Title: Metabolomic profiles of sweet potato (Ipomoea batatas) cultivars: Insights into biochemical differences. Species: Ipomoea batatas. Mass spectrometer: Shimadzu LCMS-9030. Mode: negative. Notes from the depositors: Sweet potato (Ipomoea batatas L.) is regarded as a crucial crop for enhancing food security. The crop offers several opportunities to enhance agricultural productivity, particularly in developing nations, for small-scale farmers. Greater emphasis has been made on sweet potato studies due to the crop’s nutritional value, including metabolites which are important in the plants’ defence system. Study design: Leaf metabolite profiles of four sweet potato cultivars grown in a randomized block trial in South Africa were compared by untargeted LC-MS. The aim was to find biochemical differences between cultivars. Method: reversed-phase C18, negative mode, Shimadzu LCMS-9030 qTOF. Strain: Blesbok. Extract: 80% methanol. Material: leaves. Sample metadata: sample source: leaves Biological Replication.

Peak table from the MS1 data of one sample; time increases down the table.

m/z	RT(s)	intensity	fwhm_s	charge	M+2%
683.165	222	8.4e2	4	-	-
873.229	222	2.8e3	2	1	-
838.226	222	2.1e3	4	-	-
281.139	222	2.0e3	3	1	-
498.605	222	1.8e3	8	-	-
823.193	222	1.6e3	4	-	-
993.254	222	1.2e3	3	-	-
843.176	222	1.1e3	3	-	-
429.177	222	1.1e3	3	-	-
403.161	222	1.1e3	6	-	-
305.098	222	9.5e2	2	-	-
801.186	222	8.6e2	3	-	-
523.119	223	1.8e3	8	-	-
675.179	223	1.2e3	3	-	-
397.115	223	1.1e3	5	-	-
407.109	223	1.1e3	7	-	-
841.212	223	9.4e2	6	-	-
662.124	223	8.8e2	2	-	-
409.591	223	1.8e3	3	2	-
676.147	223	1.8e3	6	-	-
421.166	223	1.5e3	5	-	-
463.256	223	1.1e3	5	-	-
866.191	223	8.6e2	3	-	-
509.088	223	2.4e3	5	-	-
563.142	223	2.4e3	6	-	-
929.241	223	2.3e3	4	1	-
469.138	223	2.0e3	6	-	-
842.172	223	1.7e3	4	-	-
979.222	223	1.4e3	6	-	-
439.083	223	1.4e3	5	-	-
821.330	223	1.0e3	3	-	-
666.648	223	9.2e2	5	-	-
789.229	223	9.1e2	2	-	-
497.220	223	8.5e2	2	-	-
421.137	223	2.4e3	4	1	-
661.120	223	1.5e3	3	-	-
564.182	223	1.3e3	4	-	-
261.134	223	1.1e3	4	-	-
819.233	223	1.1e3	4	-	-
531.225	223	1.1e3	1	-	-
531.627	223	9.6e2	2	-	-
463.125	223	9.3e2	5	-	-
523.619	223	8.6e2	6	-	-
247.083	223	8.4e2	4	-	-
375.131	224	3.0e3	4	-	-
425.146	224	1.4e3	3	-	-
563.178	224	1.2e3	4	-	-
479.250	224	1.1e3	4	-	-
628.151	224	1.1e3	3	-	-
294.098	224	1.9e3	3	-	-
391.071	224	1.4e3	3	-	-
601.172	224	1.1e3	2	-	-
347.078	224	9.8e2	6	-	-
663.145	224	3.0e3	3	-	-
709.144	224	2.3e3	6	1	-
733.239	224	1.8e3	2	1	-
529.103	224	1.5e3	9	-	-
427.125	224	1.4e3	5	-	-
564.143	224	1.0e3	5	-	-
277.156	224	9.9e2	3	-	-
532.260	224	9.8e2	2	-	-
772.177	224	8.3e2	2	-	-
635.163	224	2.1e3	3	1	-
499.107	224	1.6e3	3	-	-
524.125	224	1.4e3	9	-	-
692.160	224	1.3e3	8	-	-
357.215	224	1.1e3	3	-	-
526.614	224	8.8e2	2	2	-
471.152	224	3.1e3	7	1	-
413.146	224	1.3e3	3	-	-
553.209	224	1.3e3	4	-	-
488.097	224	1.2e3	4	2	-
797.252	224	1.2e3	3	-	-
587.105	224	8.9e2	5	-	-
863.169	224	8.1e2	3	-	-
441.141	225	2.8e3	3	1	-
530.125	225	1.8e3	4	2	-
457.136	225	1.8e3	5	-	-
865.185	225	1.8e3	5	-	-
531.239	225	1.5e3	3	-	-
667.151	225	1.4e3	4	2	-
691.135	225	1.0e3	3	-	-
689.134	225	1.0e3	4	-	-
518.235	225	9.4e2	4	-	-
425.113	225	2.5e3	4	1	-
725.174	225	2.2e3	5	1	-
465.117	225	2.0e3	3	1	36
605.149	225	2.0e3	2	-	-
435.092	225	1.6e3	2	-	-
659.127	225	1.5e3	4	-	-
708.165	225	1.1e3	2	-	-
690.145	225	1.0e3	2	-	-
575.019	225	9.7e2	3	-	-
641.153	225	9.5e2	2	-	-
529.158	225	9.4e2	4	-	-
855.196	225	8.6e2	4	-	-
413.113	225	8.5e2	2	-	-
405.172	225	8.2e2	3	-	-
403.068	225	3.0e3	2	1	-
563.236	225	2.9e3	3	1	-
515.252	225	2.6e3	1	-	-
665.171	225	2.2e3	3	-	-
437.203	225	2.1e3	3	-	-
475.146	225	2.1e3	3	-	-
526.113	225	1.6e3	3	-	-
597.129	225	1.6e3	2	1	-
507.153	225	1.3e3	2	-	-
297.099	225	1.3e3	3	-	-
650.153	225	1.3e3	2	-	-
883.194	225	1.3e3	2	-	-
613.126	225	1.1e3	1	-	-
385.164	225	1.1e3	2	-	-
601.161	225	1.0e3	2	-	-
981.257	225	8.8e2	4	-	-
497.128	225	8.7e2	2	-	-
519.244	225	8.6e2	5	-	-
701.141	225	8.5e2	2	-	-
997.251	225	8.1e2	2	-	-
393.039	225	2.7e3	2	1	43
439.125	225	2.5e3	2	-	-
383.138	225	2.2e3	3	-	-
857.209	225	1.6e3	2	-	-
225.114	225	1.5e3	2	-	-
675.140	225	1.2e3	2	-	-
715.132	225	1.1e3	1	-	-
503.178	225	9.9e2	3	-	-
461.168	226	2.8e3	2	1	-
707.162	226	2.1e3	3	-	-
519.120	226	1.5e3	2	-	-
357.062	226	1.1e3	3	-	-
609.146	226	9.5e2	3	-	-
787.178	226	9.3e2	2	-	-
755.188	226	2.5e3	2	1	51
723.157	226	1.3e3	4	-	-
573.057	226	1.3e3	4	-	-
837.227	226	1.2e3	4	-	-
477.235	226	8.6e2	4	-	-
357.120	226	8.3e2	4	-	-
583.151	226	8.2e2	2	-	-
855.232	226	1.4e3	2	-	-
833.198	226	1.2e3	3	-	-
763.209	226	2.1e3	3	1	-
857.223	226	2.1e3	1	-	-
985.212	226	1.4e3	2	1	-
883.231	226	1.2e3	4	-	-
799.214	226	8.9e2	2	-	-
881.181	226	8.9e2	4	-	-
741.208	226	2.8e3	3	1	-
955.240	226	2.3e3	4	-	-
515.835	227	3.2e3	10	-	-
941.241	227	1.2e3	3	-	-
518.647	227	9.2e2	11	-	-
515.995	227	2.9e3	5	-	-
516.529	227	2.5e3	10	-	-
517.267	227	2.5e3	11	-	-
257.056	227	2.4e3	6	2	-
515.515	227	2.5e3	10	-	-
516.841	227	2.3e3	10	2	-
518.215	227	1.4e3	11	3	-
956.243	227	1.1e3	3	-	-
629.054	227	9.4e2	2	-	-
824.241	227	2.9e3	6	-	-
516.806	227	2.8e3	10	-	-
516.314	227	2.7e3	11	-	-
517.783	227	1.9e3	2	-	-
516.986	227	1.7e3	10	-	-
335.078	227	1.6e3	5	-	-
515.885	228	3.2e3	10	-	-
516.396	228	3.0e3	9	-	-
517.730	228	2.0e3	7	-	-
516.692	228	3.2e3	11	-	-
516.745	228	3.0e3	11	-	-
516.503	228	2.9e3	11	-	-
516.078	228	2.8e3	6	-	-
515.533	228	2.8e3	9	-	-
516.367	228	2.5e3	10	2	-
981.272	228	2.3e3	5	1	-
516.211	228	2.1e3	2	-	-
514.906	228	1.1e3	2	-	-
516.344	228	2.4e3	10	-	-
822.367	228	1.2e3	2	-	-
518.621	228	9.7e2	2	-	-
517.055	228	2.1e3	10	2	-
517.703	228	1.8e3	11	-	-
825.239	228	1.2e3	7	-	-
517.483	228	1.0e3	10	-	-
517.835	228	9.4e2	10	-	-
307.104	228	1.5e3	5	-	-
517.514	228	1.3e3	10	-	-
517.996	228	8.6e2	11	3	-
465.145	229	2.8e3	5	-	-
517.673	229	1.9e3	11	1	-
517.644	229	1.6e3	11	-	-
516.718	229	3.0e3	11	-	-
516.956	229	1.6e3	9	-	-
517.320	229	8.2e2	3	-	-
822.391	229	1.2e3	2	-	-
513.156	229	9.0e2	2	-	-
516.637	229	3.1e3	9	-	-
629.050	229	1.6e3	7	-	-
519.231	229	9.3e2	7	-	-
693.266	229	8.7e2	4	-	-
179.035	230	1.6e3	9	-	-
899.307	230	1.4e3	4	-	-
517.205	230	1.9e3	11	-	-
999.262	230	1.2e3	6	-	-
516.930	230	1.2e3	3	-	-
747.219	230	1.1e3	4	-	-
898.389	230	9.2e2	2	-	-
135.045	230	2.2e3	10	-	-
739.063	230	1.0e3	3	-	-
515.041	230	2.0e3	2	-	-
821.108	230	8.5e2	4	-	-
897.382	230	8.2e2	2	-	-
614.097	230	3.3e3	11	-	-
517.092	230	2.2e3	11	-	-
821.388	230	1.9e3	2	-	-
517.623	230	1.4e3	11	-	-
493.100	231	3.2e3	4	-	-
468.163	231	1.9e3	5	-	-
517.810	231	1.1e3	6	-	-
898.472	231	9.5e2	2	-	-
897.864	231	8.9e2	1	-	-
628.053	231	2.7e3	7	-	-
927.263	231	2.4e3	7	1	-
453.098	231	2.2e3	4	1	-
985.291	231	1.8e3	5	-	-
599.146	231	1.2e3	4	-	-
898.061	231	1.0e3	2	1	-
515.860	231	2.8e3	10	-	-
289.075	231	2.5e3	9	-	-
514.969	231	2.4e3	2	-	-
585.166	231	2.3e3	4	-	-
898.255	231	1.9e3	2	1	-
499.147	231	1.1e3	2	-	-
983.233	231	1.0e3	8	-	-
931.258	231	1.0e3	4	-	-
969.227	231	9.8e2	4	-	-
516.774	231	3.2e3	11	-	-
661.161	231	2.4e3	3	1	-
887.207	231	2.1e3	4	1	-
677.192	231	1.6e3	2	-	-
353.193	231	1.1e3	2	-	-
354.020	231	1.0e3	5	-	-
899.345	231	9.8e2	2	-	-
516.047	232	3.3e3	10	-	-
558.065	232	1.7e3	5	-	-
967.293	232	1.4e3	5	1	-
701.140	232	1.2e3	6	-	-
615.097	232	1.2e3	10	-	-
346.070	232	9.1e2	5	-	-
957.246	232	8.1e2	2	-	-
411.134	232	2.8e3	7	1	-
919.105	232	2.2e3	5	-	-
519.242	232	1.5e3	2	-	-
395.150	232	9.6e2	6	-	-
494.103	232	8.7e2	4	-	-
491.120	232	2.4e3	8	-	-
565.251	232	1.2e3	5	-	-
835.214	232	1.1e3	6	-	-
999.213	232	1.0e3	4	-	-
753.172	232	9.2e2	3	-	-
415.129	232	2.5e3	4	1	-
519.251	232	1.2e3	3	-	-
553.090	232	9.2e2	2	-	-
518.075	232	9.2e2	11	-	-
483.007	232	8.7e2	5	-	-
586.169	232	8.5e2	3	-	-
514.910	232	8.2e2	2	-	-
982.228	232	8.5e2	4	-	-
814.223	232	8.5e2	4	-	-
725.173	233	1.7e3	6	1	-
517.320	233	1.5e3	2	-	-
515.370	233	1.2e3	1	-	-
999.226	233	1.2e3	2	-	-
518.247	233	1.2e3	9	-	-
598.105	233	1.0e3	12	-	-
609.147	233	2.9e3	5	-	-
543.046	233	1.1e3	5	-	-
601.121	233	8.9e2	3	-	-
516.615	233	3.1e3	9	-	-
516.028	233	1.5e3	3	-	-
516.445	233	1.4e3	9	1	-
517.759	233	2.6e3	1	-	-
515.995	233	2.5e3	2	-	-
516.210	233	2.2e3	6	-	-
969.267	233	1.0e3	3	-	-
519.129	234	2.9e3	10	-	-
927.186	234	2.6e3	4	1	-
513.163	234	1.7e3	8	-	-
990.243	234	1.0e3	5	-	-
724.162	234	1.0e3	8	-	-
610.151	234	1.0e3	5	-	-
517.966	234	9.2e2	7	-	-
920.107	234	8.8e2	5	-	-
307.105	234	8.5e2	2	-	-
513.247	234	8.4e2	1	-	-
516.556	234	2.7e3	11	-	-
516.904	234	1.5e3	11	-	-
173.045	234	1.2e3	5	-	-
900.232	234	1.1e3	5	-	-
871.177	234	1.0e3	4	-	-
191.018	234	9.0e2	15	-	-
515.001	234	3.0e3	3	-	-
506.104	234	2.1e3	5	-	-
517.018	234	1.7e3	11	-	-
516.424	234	1.7e3	5	-	-
518.610	234	1.1e3	9	-	-
469.139	234	8.4e2	3	-	-
993.233	234	1.2e3	6	-	-
989.241	234	1.9e3	5	-	-
514.959	234	1.8e3	6	-	-
635.144	234	1.1e3	6	-	-
517.595	235	2.1e3	10	-	-
431.193	235	1.5e3	4	-	-
864.174	235	1.5e3	7	-	-
945.276	235	1.2e3	6	-	-
769.204	235	1.1e3	6	-	-
553.091	235	1.1e3	5	-	-
519.196	235	1.0e3	6	-	-
550.093	235	9.5e2	5	-	-
547.146	235	3.0e3	7	1	-
821.108	235	1.7e3	3	1	-
517.297	235	1.7e3	5	-	-
953.220	235	1.5e3	4	1	-
504.124	235	1.3e3	5	-	-
989.332	235	1.1e3	5	-	-
999.263	235	8.9e2	3	-	-
885.247	235	8.4e2	3	-	-
339.109	235	2.1e3	5	1	-
377.182	235	1.9e3	3	-	-
347.078	235	1.1e3	3	-	-
627.110	235	1.1e3	7	1	-
401.146	235	9.8e2	4	-	-
863.169	236	2.8e3	8	-	-
551.098	236	1.8e3	8	-	-
514.615	236	1.6e3	4	-	-
871.230	236	1.4e3	2	-	-
611.119	236	1.1e3	9	-	-
435.223	236	9.2e2	4	-	-
709.274	236	1.1e3	6	-	-
869.208	236	2.2e3	5	-	-
225.023	236	1.4e3	4	-	-
855.186	236	1.3e3	12	1	-
779.187	236	1.2e3	6	-	-
305.983	236	1.2e3	5	-	-
924.222	236	1.1e3	4	-	-
829.095	236	1.3e3	4	-	-
903.109	236	9.7e2	4	-	-
372.139	236	9.2e2	5	-	-
963.217	236	8.4e2	4	-	-
437.092	237	1.8e3	5	1	-
285.041	237	1.6e3	5	-	-
357.156	237	1.6e3	4	-	-
541.192	237	1.3e3	11	-	-
865.182	237	1.2e3	9	-	-
306.975	237	1.1e3	4	-	-
887.242	237	2.0e3	3	-	-
717.146	237	1.3e3	5	-	-
957.271	237	1.2e3	5	-	-
797.196	237	1.1e3	5	-	-
839.211	237	1.1e3	2	-	-
515.550	237	1.0e3	3	-	-
306.978	237	1.0e3	4	-	-
367.105	237	9.9e2	6	-	-
915.201	237	8.4e2	3	-	-
431.143	237	8.4e2	4	-	-
723.159	237	2.5e3	9	-	-
487.126	237	2.4e3	5	1	-
529.100	237	2.2e3	6	-	-
417.178	237	1.7e3	3	-	-
476.223	237	1.3e3	8	-	-
970.206	237	1.1e3	4	-	-
626.126	237	9.1e2	8	-	-
563.178	237	1.3e3	5	-	-
537.167	237	1.1e3	4	-	-
527.214	237	1.1e3	7	-	-
194.028	237	8.5e2	6	-	-
515.785	238	2.3e3	2	-	-
515.934	238	1.5e3	1	-	-
193.996	238	1.3e3	5	-	-
263.060	238	1.2e3	5	-	-
957.278	238	1.1e3	4	1	-
561.200	238	9.4e2	4	-	-
888.247	238	8.1e2	4	-	-
134.036	238	2.6e3	5	-	-
366.997	238	1.8e3	4	-	-
515.619	238	1.8e3	2	-	-
515.251	238	1.6e3	2	-	-
193.445	238	1.5e3	4	-	-
193.568	238	1.4e3	4	-	-
473.204	238	1.4e3	9	-	-
870.200	238	1.0e3	4	-	-
194.143	238	1.0e3	6	-	-
484.137	238	1.0e3	5	-	-
539.235	238	9.8e2	3	-	-
193.914	238	9.4e2	5	-	-
194.013	238	9.2e2	4	-	-
194.125	238	8.7e2	6	-	-
507.152	238	8.7e2	5	-	-
